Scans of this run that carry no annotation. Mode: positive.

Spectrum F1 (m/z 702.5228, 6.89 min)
mass|I
89.062|9.16
133.087|16.19
177.115|15.09
291.235|9.95
393.181|6.90
459.346|7.45
466.193|6.05
503.316|10.75
529.386|5.99
699.418|7.88
700.365|11.79
700.471|6.78
700.507|8.49
702.532|100.00

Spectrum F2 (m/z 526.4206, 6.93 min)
mass|I
89.061|8.17
133.087|24.60
134.091|2.66
177.113|8.61
221.137|2.84
228.117|2.37
283.179|2.30
327.156|2.05
327.200|100.00
328.203|16.35
509.404|16.25
510.403|3.93
523.598|7.00

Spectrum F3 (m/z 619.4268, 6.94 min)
mass|I
114.094|57.48
133.087|56.25
147.104|40.48
151.112|55.47
164.003|43.30
177.112|41.69
191.127|58.68
305.069|52.22
318.224|53.41
417.258|48.56
540.027|38.86
591.400|63.53
617.374|85.03
617.421|100.00

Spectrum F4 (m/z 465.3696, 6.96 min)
mass|I
89.061|11.85
133.087|27.61
134.088|4.10
147.101|2.82
177.114|15.88
221.138|3.04
222.143|2.60
239.150|5.01
283.176|100.00
284.179|16.08
285.182|2.40
369.298|2.98
449.247|3.68
465.373|3.09

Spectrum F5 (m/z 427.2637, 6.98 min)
mass|I
89.062|12.01
99.117|2.60
113.137|3.46
133.088|17.21
135.127|2.79
139.150|3.49
147.101|5.26
151.097|46.58
152.099|4.79
285.277|2.79
319.303|2.68
347.315|100.00
348.320|27.29
411.794|4.06

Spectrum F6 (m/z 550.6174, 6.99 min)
mass|I
87.050|10.63
89.060|19.58
133.086|31.98
145.122|21.04
185.190|11.62
221.136|17.36
228.120|17.66
271.259|9.64
298.346|100.00
299.350|11.78
348.265|9.94
547.367|23.49
547.866|23.10
548.364|38.63

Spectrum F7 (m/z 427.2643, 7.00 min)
mass|I
87.083|3.06
89.062|4.68
101.070|2.07
113.132|2.61
133.085|13.11
147.117|2.39
151.097|41.97
197.230|2.96
259.268|2.05
347.315|100.00
348.319|26.10
349.320|3.65
425.346|3.65

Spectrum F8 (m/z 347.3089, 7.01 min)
mass|I
89.062|14.51
90.062|20.47
111.120|16.70
119.072|15.91
133.083|30.62
151.098|100.00
152.100|18.49
160.001|24.85
241.254|21.47
247.176|23.46
257.228|14.51
258.230|26.64
304.236|49.51
347.305|44.73

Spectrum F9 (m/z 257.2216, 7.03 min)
mass|I
92.057|40.31
97.111|35.07
107.087|33.87
123.116|18.55
133.103|27.41
137.144|26.61
145.098|33.87
149.133|34.27
158.157|45.95
161.131|87.06
175.042|20.16
175.153|100.00
187.154|34.67
187.186|31.85

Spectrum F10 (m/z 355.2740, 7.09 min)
mass|I
98.108|15.35
99.066|13.44
104.061|13.44
113.075|15.35
133.085|13.05
137.138|16.89
147.081|13.05
235.203|16.51
295.282|31.29
313.286|35.90
314.244|16.70
331.302|100.00
332.306|32.63
350.307|13.24

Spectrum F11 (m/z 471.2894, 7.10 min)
mass|I
83.085|3.02
89.060|6.93
124.990|2.85
177.112|3.87
195.127|14.26
210.117|2.66
228.120|4.04
228.169|2.83
391.285|3.81
391.342|100.00
392.344|27.08
393.350|7.42
459.278|2.61
469.301|2.53

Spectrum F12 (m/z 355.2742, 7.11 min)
mass|I
97.092|32.66
99.121|30.62
111.066|35.70
113.077|75.87
114.081|33.32
131.089|57.48
147.132|32.66
175.149|37.41
296.287|37.08
314.284|42.85
331.301|100.00
332.303|50.33
338.333|88.40
353.290|41.83

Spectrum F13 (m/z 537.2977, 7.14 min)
mass|I
89.063|2.59
457.350|100.00
458.354|29.71
535.332|10.25

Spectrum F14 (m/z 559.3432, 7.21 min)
mass|I
89.054|4.84
90.065|4.92
133.088|10.49
143.109|5.14
152.116|4.53
177.111|7.04
283.173|13.74
329.305|4.45
363.155|10.67
375.270|4.45
479.325|4.71
479.394|100.00
480.393|21.73
501.375|10.92

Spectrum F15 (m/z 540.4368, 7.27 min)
mass|I
89.060|9.05
133.088|26.77
134.089|2.53
177.114|11.49
186.195|2.70
239.149|2.70
273.245|4.13
283.175|3.86
327.202|100.00
328.208|13.46
329.208|3.51
497.356|10.82
523.423|10.87
524.427|3.02

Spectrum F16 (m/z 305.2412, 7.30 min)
mass|I
109.100|6.95
125.134|11.16
135.113|5.83
149.134|24.89
150.137|6.57
151.148|5.92
177.162|8.90
181.124|8.87
195.140|4.99
259.206|6.41
259.242|74.76
260.246|12.68
287.234|21.55
305.246|100.00

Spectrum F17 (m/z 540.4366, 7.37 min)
mass|I
87.082|8.12
89.060|12.35
113.134|7.71
133.085|14.60
283.258|11.12
479.397|8.32
497.360|57.37
498.360|40.38
498.431|8.12
499.363|12.14
523.420|46.53
524.419|30.83
536.344|7.64
540.444|100.00

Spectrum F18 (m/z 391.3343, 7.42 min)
mass|I
89.076|33.24
101.059|29.68
133.087|100.00
152.120|34.89
169.184|32.69
177.107|23.08
195.122|49.18
207.110|22.53
241.245|34.63
314.279|20.61
336.149|22.53
347.310|20.61
383.264|26.66
389.238|21.97

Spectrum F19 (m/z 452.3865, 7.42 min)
mass|I
89.058|46.48
91.080|41.09
95.085|49.19
121.104|43.77
133.086|57.28
215.184|42.70
329.311|47.56
349.280|49.73
358.174|47.56
385.360|41.09
393.349|37.30
432.335|47.56
435.354|100.00
450.304|39.45

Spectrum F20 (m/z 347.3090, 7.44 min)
mass|I
95.090|6.38
97.103|4.29
109.104|4.96
135.118|5.72
151.094|8.06
161.131|7.12
175.149|5.41
177.166|14.15
189.165|11.65
203.181|3.71
259.240|47.36
260.247|19.29
305.247|100.00
306.254|17.86

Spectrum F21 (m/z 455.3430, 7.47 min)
mass|I
135.123|21.78
163.149|37.62
177.162|19.07
203.180|100.00
204.182|29.52
205.156|66.99
215.178|24.48
221.188|32.34
247.166|28.22
330.251|23.85
409.346|79.11
410.345|40.08
437.343|96.02
438.342|44.98

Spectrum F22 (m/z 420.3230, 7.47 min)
mass|I
87.057|11.24
107.090|6.95
115.958|5.41
123.114|5.84
127.112|7.38
147.106|6.35
164.989|6.44
171.138|100.00
172.143|18.63
262.117|7.12
341.256|4.89
353.181|6.09
417.323|4.81
418.299|27.91

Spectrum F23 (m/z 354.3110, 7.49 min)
mass|I
101.053|10.90
113.079|34.16
127.089|24.13
135.083|10.24
154.098|8.56
228.130|9.68
240.123|10.46
289.252|8.79
293.165|9.01
313.290|14.47
331.300|62.65
332.305|14.34
349.307|12.35
354.315|100.00

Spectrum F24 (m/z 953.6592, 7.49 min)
mass|I
145.112|66.20
228.118|54.73
303.041|70.93
324.197|60.15
485.243|100.00
493.319|66.20
525.824|60.15
587.630|60.81
794.430|60.81
798.490|59.46
949.738|85.81
950.716|59.46
951.233|62.83
951.587|68.92

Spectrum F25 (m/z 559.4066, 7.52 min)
mass|I
87.047|77.73
99.083|74.85
103.075|100.00
147.113|65.49
170.199|63.33
227.135|88.54
249.169|58.28
274.249|69.09
282.253|58.28
288.263|71.97
295.107|71.97
350.271|59.00
365.229|71.25
478.098|61.17

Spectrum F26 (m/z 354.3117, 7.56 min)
mass|I
77.007|11.53
97.045|15.42
113.076|15.00
131.086|11.66
142.068|13.33
155.124|9.72
252.276|10.97
295.278|14.30
296.288|10.14
310.313|10.14
313.095|10.83
313.292|42.36
331.304|100.00
332.301|19.17

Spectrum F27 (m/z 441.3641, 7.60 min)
mass|I
83.085|100.00
100.083|75.73
123.119|89.72
135.114|73.87
144.070|87.86
149.096|73.87
177.114|83.17
189.131|92.56
191.179|71.97
200.857|73.87
230.139|68.24
237.183|78.52
249.185|67.31
413.294|77.59

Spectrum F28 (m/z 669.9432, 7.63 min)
mass|I
89.061|25.24
104.076|15.27
133.083|23.63
170.995|16.06
177.109|41.04
267.203|14.61
313.303|20.72
410.286|16.06
551.299|19.92
571.423|14.87
645.880|18.86
667.435|100.00
667.971|16.33
669.948|29.08

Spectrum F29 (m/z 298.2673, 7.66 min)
mass|I
85.096|3.96
95.088|8.13
97.099|3.89
109.102|6.32
111.087|4.65
125.131|3.37
139.109|5.28
166.165|4.03
239.237|21.29
240.237|6.32
257.246|100.00
258.251|15.15
275.261|6.74
298.271|7.26

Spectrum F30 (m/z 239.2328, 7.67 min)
mass|I
83.083|11.11
85.099|35.18
90.980|34.72
95.084|83.35
97.119|53.71
99.116|33.33
109.088|34.25
117.958|39.82
123.119|100.00
179.149|45.83
222.097|32.86

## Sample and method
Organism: Homo sapiens
Mass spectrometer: maXis
Preparation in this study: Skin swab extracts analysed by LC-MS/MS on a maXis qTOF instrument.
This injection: material: skin swab extract
Title: skin swabs
Repository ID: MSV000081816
